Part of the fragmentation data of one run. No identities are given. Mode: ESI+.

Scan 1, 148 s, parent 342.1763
59.0503 8
89.0607 4
103.0398 32
103.0763 9
117.0554 100
133.0865 5
161.0818 9
205.1075 4
267.1448 12
325.1510 20
342.1776 9

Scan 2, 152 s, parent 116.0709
55.0189 3
55.0554 19
59.0503 14
70.0662 25
71.0502 22
73.0295 2
74.0611 7
84.0815 2
85.0408 3
88.0767 14
98.0610 28
116.0714 100

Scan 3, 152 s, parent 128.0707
55.0553 4
56.0506 3
69.0346 6
81.0346 2
82.0661 25
83.0502 8
84.0454 57
85.0294 8
100.0766 19
110.0609 15
111.0450 3
128.0713 100

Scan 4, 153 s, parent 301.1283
69.0347 14
83.0501 4
111.0448 7
119.0499 100
120.0531 4
129.0554 18
140.0718 5
147.0654 12
165.0769 10
182.0824 5
265.1075 5
283.1174 8
301.1269 12

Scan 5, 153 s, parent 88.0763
70.0662 27
72.0455 28
88.0767 100

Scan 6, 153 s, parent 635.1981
69.0346 8
83.0502 9
85.0295 9
111.0447 8
129.0555 17
171.0660 14
189.0767 15
285.0772 31
297.0779 8
327.0877 37
429.1208 7
447.1307 100
448.1351 10
635.1991 16

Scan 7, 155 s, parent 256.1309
156.1392 12
174.1497 100
175.1533 6
256.1323 31

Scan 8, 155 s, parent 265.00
150.0782 7
223.9779 41
241.9885 100
256.0043 35

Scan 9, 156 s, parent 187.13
83.0864 14
88.0226 100
130.9391 7
187.1271 100

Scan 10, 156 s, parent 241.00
60.0455 11
73.0297 4
123.1169 4
142.0871 7
192.7805 4
213.9933 100
222.0232 9
222.1122 4
223.1505 6
223.9783 46
232.0039 59

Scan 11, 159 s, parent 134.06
70.0661 5
79.0553 16
88.0766 13
91.0552 16
106.0659 55
106.0869 15
116.0502 7
116.0715 10
134.0606 100

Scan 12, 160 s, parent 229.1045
53.9515 1
71.0500 2
72.9997 1
83.0865 2
101.0600 2
111.0446 2
132.0659 2
229.1050 100

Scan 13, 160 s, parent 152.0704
59.0742 5
80.0504 6
104.0504 12
105.0585 9
120.0450 22
121.0483 4
133.0530 21
134.0608 100
135.0646 5
152.0711 13

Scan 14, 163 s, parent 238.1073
72.0454 100
74.0611 4
86.0610 5
102.0559 11
107.0500 18
149.0605 8
175.0759 5
190.0871 8
202.0867 6
220.0976 19
238.1084 87

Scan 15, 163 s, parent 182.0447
95.0135 5
100.0511 4
108.0451 10
110.0608 8
136.0399 15
154.0504 29
163.0491 3
164.0349 45
164.0703 2
182.0456 100

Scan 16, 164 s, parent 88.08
59.0615 1
70.0662 27
72.0455 5
88.0766 100

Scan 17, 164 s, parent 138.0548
65.0396 4
67.0552 9
81.0708 5
82.0661 12
83.0865 7
93.0342 4
96.0453 4
110.0607 63
111.0449 51
120.0449 15
121.0532 3
138.0555 100

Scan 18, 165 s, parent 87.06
59.0615 2
70.0662 22
87.0562 100

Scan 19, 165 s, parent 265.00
99.0562 7
223.9776 44
241.9883 100
256.0039 32

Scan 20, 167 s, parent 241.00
103.0761 7
212.8802 5
213.9933 100
223.9778 55
232.0039 68

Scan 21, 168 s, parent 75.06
58.0299 100
75.0563 36

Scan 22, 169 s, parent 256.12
60.0455 35
90.0558 5
156.1389 8
174.1496 100
175.1530 5

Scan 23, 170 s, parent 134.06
53.0397 1
79.0552 9
91.0551 17
104.0502 5
105.0344 2
105.0581 1
106.0659 31
107.0694 1
109.0653 2
116.0502 12
124.0524 2
132.0450 1
134.0606 100

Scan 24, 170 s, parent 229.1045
56.9311 1
70.0660 1
147.0663 2
229.1053 100

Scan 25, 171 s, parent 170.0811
72.0454 4
89.0719 10
134.0606 11
152.0712 100
153.0750 4
170.0818 39

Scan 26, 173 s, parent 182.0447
71.0501 2
95.0134 4
100.0514 2
108.0452 12
110.0608 8
136.0399 18
154.0503 28
163.0515 4
164.0348 46
165.0382 2
182.0455 100

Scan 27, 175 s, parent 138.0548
65.0397 4
67.0552 8
80.0505 3
81.0709 4
82.0660 14
93.0344 7
108.0453 3
110.0609 63
111.0448 45
120.0450 17
138.0555 100

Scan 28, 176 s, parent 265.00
223.9776 42
241.9883 100
256.0039 33

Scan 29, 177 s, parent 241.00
103.0762 17
213.9935 100
223.9775 57
232.0040 61

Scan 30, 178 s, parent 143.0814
55.0554 1
60.0455 5
61.0407 1
72.0818 13
83.0865 3
84.0819 1
96.0816 8
97.0767 3
97.1018 1
98.0608 2
99.0447 1
143.0820 100

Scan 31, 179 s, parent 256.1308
156.1390 10
174.1496 100
175.1536 5
210.0218 7
256.1324 32

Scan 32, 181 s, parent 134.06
79.0552 10
91.0551 17
104.0502 4
106.0660 31
107.0498 2
109.0655 2
116.0502 9
134.0607 100

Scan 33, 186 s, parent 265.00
223.9776 45
241.9883 100
256.0041 32

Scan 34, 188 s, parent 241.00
103.0764 5
213.9935 100
223.9774 57
224.1234 11
232.0040 78

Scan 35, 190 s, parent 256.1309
156.1384 10
174.1496 100
175.1533 5
256.1327 30

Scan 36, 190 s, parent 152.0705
58.0662 6
59.0740 11
104.0503 6
105.0581 6
120.0450 16
133.0527 17
134.0607 100
135.0643 7
152.0712 20

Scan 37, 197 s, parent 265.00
223.9777 41
241.9884 100
256.0041 32

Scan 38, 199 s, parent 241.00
213.9934 100
223.9778 54
232.0039 62

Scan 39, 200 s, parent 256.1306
156.1390 9
174.1496 100
256.1319 32

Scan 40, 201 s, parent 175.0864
98.9850 38
130.0658 42
132.0451 48
157.0764 31
158.0607 100
175.0874 61

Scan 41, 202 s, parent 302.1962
62.0611 2
102.0921 41
123.1175 13
290.9060 2
302.1973 100

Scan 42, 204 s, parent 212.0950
70.0661 1
88.0767 4
90.0923 2
123.0106 1
212.0959 100

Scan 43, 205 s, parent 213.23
70.0659 1
72.8773 1
88.0766 15
213.2334 100

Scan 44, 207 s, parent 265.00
223.9776 44
241.9883 100
256.0041 33

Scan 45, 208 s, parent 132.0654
59.0502 9
60.0455 100
73.0294 13
105.0708 5
114.0558 9
132.0662 42

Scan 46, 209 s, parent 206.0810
57.0710 13
69.0346 5
88.0225 6
116.0536 43
120.0451 46
121.0293 14
133.0654 14
138.0554 18
148.0766 14
149.0240 100
150.0271 23
160.0759 6
161.0603 49
206.0820 90

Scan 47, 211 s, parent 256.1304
156.1390 14
174.1496 100
175.1528 6
196.0612 6
256.1321 36

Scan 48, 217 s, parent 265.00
223.9775 42
241.9883 100
256.0039 34

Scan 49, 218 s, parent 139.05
83.0864 4
121.0403 100
122.0439 5
139.0508 34

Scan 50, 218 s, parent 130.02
69.9934 17
87.0199 100

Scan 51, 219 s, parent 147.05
61.0408 33
64.9285 4
87.0199 100
87.0452 16
102.0557 4
103.0396 4
104.0462 46
120.0577 5
123.9652 45
130.0254 91

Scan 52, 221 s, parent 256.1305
156.1391 12
174.1496 100
175.1534 6
256.1318 31

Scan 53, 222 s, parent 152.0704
58.0662 7
59.0740 12
134.0607 100
135.0639 7
152.0712 80

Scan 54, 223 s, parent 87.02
69.9934 100
70.0662 45
87.0199 55

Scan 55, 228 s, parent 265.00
223.9776 41
241.9883 100
256.0040 32

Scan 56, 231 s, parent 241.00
60.0455 5
194.0689 4
213.9933 100
214.0139 4
223.9775 62
232.0038 70

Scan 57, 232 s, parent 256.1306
156.1389 11
174.1495 100
175.1530 5
256.1319 30

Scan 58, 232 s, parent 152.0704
58.0662 8
59.0741 10
89.0606 4
106.0661 3
133.0651 3
134.0606 73
135.0637 4
152.0712 100

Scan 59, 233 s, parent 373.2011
74.0041 4
145.1012 9
207.1029 6
255.1407 5
273.1485 5
290.2702 5
309.1850 9
327.1954 11
337.1813 30
355.1915 100
356.1950 7
373.1999 70

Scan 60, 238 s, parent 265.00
223.9777 42
241.9884 100
256.0040 33

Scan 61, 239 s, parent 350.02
126.0433 4
127.0508 70
190.8286 3
223.9780 4
241.9886 9
350.0211 100

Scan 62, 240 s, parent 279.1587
57.0710 8
103.0398 4
149.0240 100
167.0343 8
174.1492 16
256.0042 17
271.0164 4

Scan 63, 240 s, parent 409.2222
129.0558 6
173.1338 4
175.1498 6
201.1284 4
247.1343 4
282.9604 4
327.1968 6
337.1817 8
345.2101 4
355.1922 33
356.1931 4
373.2015 39
391.2140 49
409.2239 100

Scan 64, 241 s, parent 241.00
73.0294 4
213.9933 100
223.9778 74
232.0041 76

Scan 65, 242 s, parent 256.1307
156.1391 10
174.1496 100
175.1529 4
256.1319 30

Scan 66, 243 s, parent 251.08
59.0502 4
98.9851 22
137.0464 100
223.9778 16
232.0839 23
233.0878 7
241.9883 44
251.0772 4

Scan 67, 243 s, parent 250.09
98.9850 32
135.0559 6
137.0464 100
223.9774 21
232.0839 87
233.0882 5
241.9883 55

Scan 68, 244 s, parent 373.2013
145.1018 11
173.0964 6
207.1030 7
227.1423 5
237.1284 5
257.1191 5
291.1765 7
295.1697 7
309.1875 10
327.1963 18
337.1813 40
355.1920 100
356.1944 9
373.2015 96

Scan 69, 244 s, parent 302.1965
62.0611 2
102.0922 44
123.1175 12
302.1974 100

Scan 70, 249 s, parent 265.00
223.9778 43
241.9884 100
256.0041 35

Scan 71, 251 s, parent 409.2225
109.0656 4
145.1016 4
159.1178 5
175.1484 13
185.1335 7
201.1286 6
203.1441 7
309.1853 7
327.1960 5
337.1807 12
355.1912 32
373.2032 47
391.2144 40
409.2250 100

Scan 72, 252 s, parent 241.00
213.9935 100
223.9777 54
232.0040 69

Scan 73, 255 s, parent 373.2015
145.1017 5
163.0745 5
175.1127 6
199.1123 6
207.1022 9
293.1548 9
307.8356 6
309.1858 18
319.1739 7
327.1964 6
337.1814 38
355.1920 100
356.1940 10
373.2022 86

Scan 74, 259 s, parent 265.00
223.9778 44
241.9885 100
256.0042 33

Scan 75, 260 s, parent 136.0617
94.0661 1
136.0622 100

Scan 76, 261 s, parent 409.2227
61.0737 6
95.0501 6
159.1176 6
167.8869 6
171.0664 6
175.1481 8
327.1971 13
328.2015 9
337.1805 10
355.1919 39
373.2021 48
387.8542 6
391.2124 48
409.2235 100

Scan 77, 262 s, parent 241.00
213.9933 100
223.9775 53
232.0041 63

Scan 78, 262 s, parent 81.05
52.0193 5
54.0350 100
79.0551 5

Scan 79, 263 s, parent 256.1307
156.1388 7
174.1497 100
240.0879 5
256.1324 32

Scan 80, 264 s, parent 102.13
59.0615 100
60.0455 5
60.0648 6
74.0975 4
84.0817 4
102.1286 33

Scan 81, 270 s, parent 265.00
223.9778 43
241.9885 100
256.0042 35

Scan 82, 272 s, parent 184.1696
102.0922 100
184.1705 35

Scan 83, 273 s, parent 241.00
73.0295 6
196.9683 5
197.2369 4
213.9935 100
223.9778 48
232.0040 75

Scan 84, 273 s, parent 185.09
102.0922 100
103.0955 8
185.0929 41

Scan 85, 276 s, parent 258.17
58.0663 31
112.0513 100
123.1175 13
258.1710 90

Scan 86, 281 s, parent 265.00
223.9776 46
241.9883 100
256.0039 36

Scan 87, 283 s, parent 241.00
213.9932 100
223.9780 51
232.0040 70

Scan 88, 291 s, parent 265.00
223.9777 42
241.9884 100
256.0040 38

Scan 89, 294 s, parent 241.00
184.0203 5
213.9931 100
221.1705 8
223.9774 56
232.0044 58

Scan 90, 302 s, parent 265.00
223.9776 45
241.9883 100
256.0041 40

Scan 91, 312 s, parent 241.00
53.0575 5
55.0217 5
60.0454 7
69.9434 6
73.0298 7
126.0670 28
165.0555 8
199.1288 7
213.9933 100
221.1702 32
222.0765 35
223.9778 69
232.0037 63

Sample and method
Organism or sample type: Mycobacterium_sp
Acquired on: Q Exactive
Preparation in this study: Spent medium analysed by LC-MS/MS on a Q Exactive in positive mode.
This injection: material: spent medium; treatment: bacterial isolate incubation in plant exudates; method: Q Exactive, positive mode, LC-MS/MS; strain: URHB0044
Dataset: Avena isolates exudates uptake
Repository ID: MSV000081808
